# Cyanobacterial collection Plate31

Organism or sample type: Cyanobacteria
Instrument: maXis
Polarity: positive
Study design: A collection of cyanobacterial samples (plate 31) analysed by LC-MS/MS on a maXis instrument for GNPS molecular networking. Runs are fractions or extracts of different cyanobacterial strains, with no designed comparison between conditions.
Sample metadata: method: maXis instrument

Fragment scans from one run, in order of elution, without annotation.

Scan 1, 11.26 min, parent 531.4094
(140.0575 8%) (158.9763 8%) (162.1311 8%) (191.1032 13%) (226.9553 16%) (253.1052 7%) (314.0911 9%) (318.2404 100%) (319.2460 12%) (404.3545 8%) (411.6548 8%) (446.3621 73%) (446.4785 7%) (447.3691 25%) (448.9167 7%) (491.2229 8%) (529.3923 11%) (529.4564 17%)

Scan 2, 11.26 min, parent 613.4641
(83.9261 29%) (118.1229 32%) (121.0961 29%) (203.1450 28%) (207.1414 29%) (222.9781 29%) (282.0481 28%) (296.2594 38%) (297.2688 30%) (311.9186 29%) (317.2132 31%) (318.2422 46%) (333.1685 35%) (483.3414 28%) (497.3499 30%) (584.8465 29%) (610.5193 30%) (611.4714 100%)

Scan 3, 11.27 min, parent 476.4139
(105.0723 6%) (194.1472 6%) (196.0848 6%) (226.9543 5%) (261.0625 5%) (263.1245 5%) (282.3091 5%) (284.9704 5%) (297.0632 5%) (318.2414 22%) (319.2463 8%) (419.3101 5%) (420.9540 6%) (436.9672 5%) (473.3610 5%) (473.4012 6%) (474.3969 4%) (476.4089 100%)

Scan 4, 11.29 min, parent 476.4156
(120.0842 16%) (124.0886 18%) (200.1665 17%) (226.9773 16%) (251.0598 26%) (256.3110 17%) (257.1214 17%) (263.1378 17%) (284.2553 17%) (318.2260 17%) (318.2640 100%) (319.2753 46%) (329.2805 19%) (444.4481 19%) (457.4654 16%) (470.5669 20%) (473.3470 18%) (474.4230 16%)

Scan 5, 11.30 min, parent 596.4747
(200.1834 8%) (228.0092 10%) (259.1519 8%) (311.2736 8%) (312.3382 8%) (313.3558 8%) (318.2607 100%) (319.2637 18%) (321.2867 8%) (341.3911 8%) (366.2227 9%) (430.9555 11%) (453.5362 9%) (497.3079 13%) (515.3319 9%) (530.4645 9%) (553.4910 17%) (593.4570 9%)

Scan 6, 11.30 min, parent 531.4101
(152.0706 12%) (165.1829 14%) (168.0293 12%) (191.1197 40%) (209.1283 16%) (226.9675 15%) (227.9761 12%) (239.1751 13%) (253.1205 41%) (277.1761 12%) (282.2924 14%) (318.2624 89%) (446.3938 100%) (447.3901 19%) (488.5212 17%) (528.5858 24%) (529.4193 28%) (529.4932 29%)

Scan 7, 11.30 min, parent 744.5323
(164.0822 75%) (178.1099 58%) (179.1107 92%) (192.1158 72%) (193.1214 62%) (234.1628 54%) (263.1788 78%) (291.1487 60%) (335.3030 61%) (420.9187 59%) (430.8376 56%) (432.3036 100%) (447.2805 61%) (469.3889 57%) (672.9965 58%) (741.5936 63%) (741.7374 60%) (742.5801 60%)

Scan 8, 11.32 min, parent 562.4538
(77.9846 6%) (159.0119 5%) (239.2273 12%) (313.0552 6%) (346.3708 100%) (347.3751 32%) (364.3787 6%) (365.3888 7%) (431.0312 6%) (463.5331 6%) (474.5271 91%) (475.5308 32%) (476.5366 12%) (521.4725 6%) (537.8951 6%) (559.5257 7%) (559.6895 13%) (560.5898 6%)

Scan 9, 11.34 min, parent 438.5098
(45.0259 89%) (77.0523 75%) (88.9133 81%) (150.1679 100%) (152.1699 75%) (243.1937 87%) (252.9851 72%) (266.0226 87%) (268.0165 77%) (322.2693 66%) (371.3176 68%) (372.3404 75%) (376.2571 74%) (378.7789 66%) (394.2167 68%)

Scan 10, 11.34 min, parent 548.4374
(169.1732 12%) (235.2383 13%) (275.2737 15%) (305.2681 14%) (323.3354 23%) (332.1984 12%) (332.3938 100%) (333.4000 14%) (350.4125 48%) (351.4319 21%) (364.4394 13%) (413.4486 14%) (469.5211 15%) (480.9995 13%) (545.6135 13%) (546.6401 26%) (546.6769 21%) (546.8038 16%)

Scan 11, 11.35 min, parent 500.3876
(91.0148 14%) (148.1864 15%) (159.0317 36%) (165.1633 13%) (227.0471 100%) (229.0964 14%) (253.1181 14%) (295.0654 13%) (295.2242 13%) (296.0764 16%) (316.1982 13%) (363.0776 22%) (371.0203 16%) (411.4789 13%) (458.5143 13%) (474.2000 16%) (497.7803 35%) (498.7783 13%)

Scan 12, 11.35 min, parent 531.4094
(103.0973 25%) (129.0091 26%) (133.1570 21%) (191.1808 75%) (227.0468 58%) (228.0611 22%) (253.1149 26%) (253.2126 51%) (254.2105 20%) (318.3727 95%) (363.0612 22%) (441.1418 21%) (446.5456 100%) (465.4283 20%) (528.6652 37%) (529.5932 69%) (529.6267 70%) (529.6826 42%)

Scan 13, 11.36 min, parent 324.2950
(97.0169 49%) (109.1448 41%) (121.1491 40%) (136.1251 34%) (142.1454 100%) (147.1777 37%) (169.9821 37%) (179.7791 37%) (182.2296 46%) (202.9663 41%) (212.2530 38%) (233.2870 37%) (251.3036 35%) (264.2724 43%) (281.0472 38%) (290.0145 35%) (292.2732 38%) (312.2041 49%)

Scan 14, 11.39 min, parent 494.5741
(146.1464 60%) (227.0040 100%) (242.2868 61%) (261.7603 63%) (280.6911 61%) (286.7156 64%) (303.8563 63%) (309.8427 63%) (377.1399 64%) (391.1483 62%) (395.7042 56%) (436.8665 60%) (469.2181 55%) (482.8165 69%) (491.4735 57%) (492.4815 63%) (492.5107 83%) (492.6512 75%)

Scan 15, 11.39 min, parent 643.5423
(107.8668 35%) (263.2215 100%) (284.2437 35%) (318.3067 93%) (318.7773 34%) (325.2827 37%) (332.3241 44%) (333.3164 47%) (337.3289 55%) (346.3487 52%) (350.3055 45%) (375.3166 36%) (430.6815 38%) (530.5670 68%) (558.5579 36%) (570.5679 37%) (641.5800 42%) (641.6137 64%)

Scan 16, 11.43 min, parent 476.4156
(49.9202 4%) (151.0473 4%) (185.2397 4%) (227.0313 4%) (252.9318 4%) (271.7891 4%) (318.3065 100%) (319.3094 26%) (320.3217 7%) (322.0461 4%) (329.8673 4%) (339.1537 4%) (343.7290 4%) (355.9281 4%) (375.9425 4%) (427.4366 4%) (443.1708 4%) (474.4893 7%)

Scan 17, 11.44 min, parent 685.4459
(146.1535 29%) (179.1519 25%) (202.2181 24%) (227.0117 29%) (233.2302 23%) (235.1858 29%) (250.2074 24%) (260.1333 39%) (309.2683 23%) (369.3339 23%) (469.4410 24%) (473.5456 24%) (482.5102 23%) (617.5953 40%) (681.6425 26%) (682.5992 31%) (682.6595 30%) (683.6047 100%)

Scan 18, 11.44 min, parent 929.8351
(156.1709 11%) (159.1500 9%) (171.1132 9%) (238.0177 11%) (243.2201 11%) (290.2211 11%) (309.1808 15%) (402.3279 10%) (469.4207 13%) (476.5073 100%) (477.5143 34%) (478.5122 12%) (494.6604 11%) (509.7151 11%) (548.4641 10%) (613.4937 9%) (624.5418 10%) (630.6650 12%)

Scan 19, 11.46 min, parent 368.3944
(93.1079 98%) (105.1139 81%) (112.0828 100%) (135.1117 81%) (145.0382 83%) (213.2570 94%) (257.8839 77%) (289.2988 79%) (290.7939 73%) (296.1683 75%) (299.2560 69%) (309.3362 71%) (366.3868 100%) (366.4440 77%)

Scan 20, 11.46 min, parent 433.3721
(86.0626 18%) (95.1201 25%) (146.1647 19%) (153.9773 27%) (159.0306 30%) (184.9658 21%) (212.1219 21%) (219.0988 18%) (227.0485 100%) (251.0663 19%) (261.2192 25%) (279.1607 22%) (336.3901 18%) (364.3246 18%) (368.0156 21%) (388.0115 19%) (404.0305 23%) (430.4612 19%)

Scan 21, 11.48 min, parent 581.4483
(159.0046 64%) (174.1940 61%) (175.2016 65%) (223.2135 49%) (227.0123 65%) (263.2245 50%) (324.3818 74%) (362.8337 55%) (381.3641 62%) (425.4995 50%) (434.4269 51%) (449.2587 49%) (543.2220 50%) (552.5682 55%) (564.6492 59%) (578.6071 100%) (579.5286 68%) (579.5996 100%)

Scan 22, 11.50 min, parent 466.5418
(60.9581 65%) (136.1530 96%) (148.8964 65%) (155.9936 77%) (156.1776 63%) (187.1711 79%) (205.1678 77%) (211.0513 74%) (244.1798 72%) (259.9890 70%) (280.2353 82%) (331.0752 70%) (385.3960 70%) (423.7727 65%) (427.4768 70%) (463.4241 74%) (464.5153 65%) (464.9186 100%)

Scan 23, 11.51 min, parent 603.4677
(95.1150 52%) (135.0309 49%) (154.1764 50%) (223.2321 78%) (227.0157 68%) (254.2880 51%) (255.1775 51%) (290.3236 46%) (369.2498 46%) (469.4783 52%) (489.5050 50%) (491.4756 55%) (532.5576 50%) (573.9329 48%) (578.0795 46%) (600.4304 48%) (600.5864 51%) (601.5973 100%)

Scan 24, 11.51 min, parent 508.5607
(110.1294 57%) (161.0657 58%) (173.1815 61%) (184.9397 68%) (201.1162 74%) (204.1366 67%) (235.1510 59%) (242.1494 72%) (251.7329 80%) (363.3565 58%) (388.9633 62%) (414.8999 66%) (469.3058 70%) (469.4600 64%) (492.2834 76%) (492.6633 59%) (505.5437 83%) (506.5547 100%)

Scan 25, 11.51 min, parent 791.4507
(227.0157 34%) (244.0083 29%) (312.3474 30%) (336.3510 27%) (343.9903 27%) (424.9939 28%) (476.5427 45%) (477.5393 50%) (483.4744 30%) (533.3968 35%) (643.5498 36%) (703.5776 100%) (705.5911 27%) (731.6238 96%) (732.6333 48%) (733.6317 29%) (759.6349 30%) (789.8325 28%)

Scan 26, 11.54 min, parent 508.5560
(76.9983 59%) (100.1061 52%) (130.1064 66%) (172.1641 49%) (228.1652 51%) (243.2324 49%) (310.8270 51%) (317.3779 49%) (339.8910 55%) (356.1505 52%) (365.1089 54%) (372.9051 49%) (413.3808 100%) (420.4812 49%) (440.3972 48%) (469.4584 82%) (485.1696 49%) (495.5275 51%)

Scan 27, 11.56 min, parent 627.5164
(235.1986 59%) (236.2060 25%) (311.3839 19%) (318.3345 19%) (320.3499 21%) (330.3351 60%) (331.3400 21%) (332.3510 100%) (333.3617 34%) (510.5779 21%) (530.6724 19%) (554.5793 85%) (555.5815 57%) (556.5933 24%) (612.7219 34%) (624.6899 24%) (625.5961 21%) (625.6527 30%)

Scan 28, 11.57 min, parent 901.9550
(141.1103 14%) (227.0153 18%) (244.0131 15%) (265.0439 15%) (327.4073 14%) (384.0822 15%) (460.3486 14%) (505.5710 14%) (508.4662 15%) (508.7264 100%) (509.7348 50%) (510.6640 19%) (510.7259 22%) (559.4042 22%) (563.4501 16%) (635.0811 18%) (703.0522 21%) (899.7684 20%)

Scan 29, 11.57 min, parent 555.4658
(119.1244 24%) (178.2163 21%) (234.8719 19%) (280.3133 22%) (281.0436 21%) (311.7131 21%) (362.3504 19%) (431.4720 22%) (442.3350 19%) (491.5672 22%) (497.4341 27%) (498.4361 21%) (508.6963 41%) (510.6909 19%) (512.8614 20%) (538.6509 19%) (552.6296 28%) (553.5906 100%)

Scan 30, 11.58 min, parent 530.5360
(105.9933 28%) (136.1658 41%) (149.1455 28%) (157.0637 31%) (159.0332 30%) (191.1851 93%) (227.0507 100%) (227.0729 39%) (253.2147 33%) (309.8210 38%) (415.7397 28%) (437.3673 29%) (443.5277 34%) (516.2261 32%) (521.5768 29%) (527.6760 64%) (528.6603 66%) (528.7833 50%)
